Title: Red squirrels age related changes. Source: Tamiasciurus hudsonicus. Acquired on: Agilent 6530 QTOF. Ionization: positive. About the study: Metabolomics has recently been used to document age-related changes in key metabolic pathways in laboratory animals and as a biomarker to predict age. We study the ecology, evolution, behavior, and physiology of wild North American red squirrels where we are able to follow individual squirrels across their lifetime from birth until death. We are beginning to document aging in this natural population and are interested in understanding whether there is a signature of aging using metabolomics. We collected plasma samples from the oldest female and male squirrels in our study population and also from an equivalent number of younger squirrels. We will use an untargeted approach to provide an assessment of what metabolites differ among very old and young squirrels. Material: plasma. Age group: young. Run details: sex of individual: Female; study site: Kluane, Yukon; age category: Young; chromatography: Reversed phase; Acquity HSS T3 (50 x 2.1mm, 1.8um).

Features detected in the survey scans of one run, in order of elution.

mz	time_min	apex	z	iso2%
813.542	24.18	1.3e4	2	-
822.529	24.18	5.5e3	2	-
824.538	24.18	2.9e3	2	-
821.527	24.18	2.7e3	2	-
793.020	24.18	2.5e3	-	-
792.024	24.19	3.8e3	2	-
676.413	24.21	2.4e3	-	-
740.527	24.23	1.4e4	1	16
810.532	24.24	1.6e4	2	-
810.028	24.24	3.8e3	-	-
788.557	24.24	3.0e3	-	-
675.911	24.24	2.6e3	1	-
804.039	24.24	2.4e3	-	-
419.748	24.24	1.4e4	2	-
337.168	24.24	1.2e4	1	42
420.748	24.24	7.9e3	2	-
418.748	24.24	7.3e3	2	-
285.133	24.24	7.1e3	2	-
809.551	24.24	5.5e3	-	-
762.515	24.24	4.8e3	1	-
775.558	24.24	3.9e3	-	-
835.536	24.24	3.4e3	1	-
319.195	24.24	2.7e3	-	-
751.573	24.25	1.3e4	1	16
615.262	24.25	1.1e4	1	17
384.273	24.25	5.3e3	2	-
412.264	24.25	2.3e3	1	-
866.521	24.26	5.8e3	1	25
884.497	24.26	5.3e3	1	72
923.498	24.26	3.9e3	1	31
824.575	24.27	1.2e4	1	25
367.337	24.27	7.3e3	1	-
872.535	24.27	6.0e3	-	-
846.557	24.27	5.6e3	1	-
867.521	24.27	3.4e3	1	-
205.986	24.27	3.1e3	-	-
155.003	24.27	2.8e3	-	-
101.965	24.28	6.4e3	-	-
862.510	24.28	5.6e3	1	50
749.614	24.28	3.5e3	-	-
